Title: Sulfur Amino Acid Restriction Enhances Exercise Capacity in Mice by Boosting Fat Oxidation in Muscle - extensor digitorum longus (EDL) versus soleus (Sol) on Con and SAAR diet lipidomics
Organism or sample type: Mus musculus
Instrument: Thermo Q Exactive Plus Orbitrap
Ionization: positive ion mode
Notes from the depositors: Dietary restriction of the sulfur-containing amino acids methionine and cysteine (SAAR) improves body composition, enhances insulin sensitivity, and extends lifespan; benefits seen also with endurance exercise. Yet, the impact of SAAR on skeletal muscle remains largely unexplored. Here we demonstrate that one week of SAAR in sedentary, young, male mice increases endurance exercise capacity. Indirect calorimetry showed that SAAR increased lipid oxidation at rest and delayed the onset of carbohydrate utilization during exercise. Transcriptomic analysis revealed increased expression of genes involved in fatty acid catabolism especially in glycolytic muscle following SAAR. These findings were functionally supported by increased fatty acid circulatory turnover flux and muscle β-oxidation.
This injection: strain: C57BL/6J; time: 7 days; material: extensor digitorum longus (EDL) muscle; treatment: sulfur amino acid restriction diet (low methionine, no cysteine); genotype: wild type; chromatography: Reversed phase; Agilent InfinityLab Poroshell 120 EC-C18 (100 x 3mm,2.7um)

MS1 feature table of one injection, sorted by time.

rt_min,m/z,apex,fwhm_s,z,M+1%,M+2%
8.69,394.367,1.1e6,17,1,23,-
8.69,267.268,9.6e5,63,1,25,-
8.69,461.360,5.6e5,15,-,-,-
8.69,512.467,5.0e5,34,1,37,-
8.69,327.289,3.7e5,14,-,-,-
8.69,552.462,3.1e5,76,-,-,-
8.69,408.383,3.0e5,17,-,-,-
8.69,273.257,2.9e5,11,-,-,-
8.72,482.405,2.0e6,14,1,25,-
8.72,439.378,1.7e6,14,1,28,-
8.72,456.404,1.3e6,15,1,27,-
8.72,538.483,1.1e6,15,1,35,-
8.72,498.415,7.2e5,67,-,-,-
8.72,587.232,3.4e5,8,-,-,-
8.72,556.457,3.1e5,120,-,-,-
8.72,645.465,2.8e5,13,2,85,-
8.74,319.284,1.4e6,13,1,25,-
8.74,672.525,5.1e5,15,1,35,-
8.74,418.389,3.7e5,11,-,-,-
8.74,623.452,3.3e5,11,2,66,-
8.76,352.320,1.5e6,24,1,24,-
8.76,341.266,9.0e5,11,1,18,26
8.76,355.281,6.3e5,25,-,-,-
8.76,886.544,5.2e5,67,-,-,-
8.76,395.351,5.2e5,25,1,29,-
8.76,285.161,3.9e5,8,-,-,-
8.76,570.472,3.5e5,94,-,-,-
8.76,350.326,3.5e5,29,-,-,-
8.76,336.310,3.4e5,11,-,-,-
8.76,686.438,3.0e5,18,-,-,-
8.76,432.404,2.8e5,44,-,-,-
8.76,538.316,2.8e5,11,-,-,-
8.79,334.237,1.5e6,11,1,24,-
8.79,454.389,1.3e6,14,1,29,-
8.79,333.299,9.3e5,27,-,-,-
8.79,393.372,9.0e5,11,1,23,-
8.79,322.243,6.5e5,29,-,-,-
8.79,350.198,5.3e5,10,-,-,-
8.79,407.351,4.8e5,37,-,-,-
8.79,293.208,4.8e5,13,-,-,-
8.79,526.446,4.6e5,106,1,44,-
8.79,375.362,4.6e5,11,-,-,-
8.79,920.514,3.8e5,45,-,-,-
8.79,542.441,3.8e5,113,-,-,-
8.79,952.503,3.0e5,29,-,-,-
8.79,433.365,2.7e5,14,-,-,-
8.81,293.174,5.5e5,14,-,-,-
8.81,631.469,5.5e5,10,1,50,-
8.81,388.105,5.3e5,10,-,-,-
8.81,601.439,2.7e5,11,-,-,-
8.83,322.167,1.3e6,11,-,-,-
8.83,464.313,1.1e6,11,1,27,-
8.83,628.499,6.8e5,15,1,33,-
8.86,438.378,1.8e6,15,-,-,-
8.86,409.367,9.9e5,30,1,30,-
8.86,608.392,4.9e5,18,1,36,-
8.86,443.334,2.9e5,14,-,-,-
8.86,593.385,2.8e5,8,-,-,-
8.88,355.263,6.9e5,72,-,-,-
8.88,337.252,6.7e5,13,1,27,-
8.88,333.278,6.1e5,23,-,-,-
8.88,438.298,5.6e5,10,-,-,-
8.88,878.539,5.1e5,49,-,-,-
8.88,391.356,4.2e5,24,-,-,-
8.88,377.232,3.7e5,11,-,-,-
8.88,579.369,2.9e5,8,-,-,-
8.90,337.191,5.7e5,10,-,-,-
8.90,463.414,2.8e5,13,-,-,-
8.90,522.452,2.8e5,42,-,-,-
8.95,323.294,2.3e6,13,1,22,-
8.95,584.473,1.0e6,14,1,28,-
8.95,337.310,5.1e5,32,1,32,-
8.95,311.200,4.2e5,11,-,-,-
8.95,597.936,4.1e5,27,-,-,-
8.95,265.195,3.9e5,13,-,-,-
8.95,285.242,3.7e5,30,-,-,-
8.95,251.179,3.7e5,16,-,-,-
8.95,340.393,3.2e5,18,-,-,-
8.95,887.547,2.8e5,66,-,-,-
8.97,442.389,1.7e6,13,1,29,-
8.97,313.216,9.2e5,13,1,21,-
8.97,259.169,6.2e5,14,-,-,-
8.97,822.549,5.2e5,27,1,53,-
8.97,264.240,4.3e5,35,-,-,-
8.97,554.478,4.3e5,117,1,40,-
8.97,427.389,3.6e5,8,-,-,-
8.97,844.497,2.7e5,65,-,-,-
8.97,399.308,2.7e5,15,-,-,-
9.00,690.457,1.0e6,11,1,44,-
9.00,394.352,8.9e5,14,-,-,-
9.00,251.046,7.9e5,10,-,-,-
9.00,338.269,4.6e5,14,-,-,-
9.02,421.367,1.5e6,23,-,-,-
9.02,566.345,9.7e5,20,1,29,-
9.02,524.467,6.7e5,62,1,34,-
9.02,709.392,5.7e5,11,1,47,-
9.02,494.457,4.9e5,27,1,36,-
9.02,298.274,4.4e5,10,-,-,-
9.02,377.325,4.3e5,21,-,-,-
9.02,568.493,3.7e5,97,-,-,-
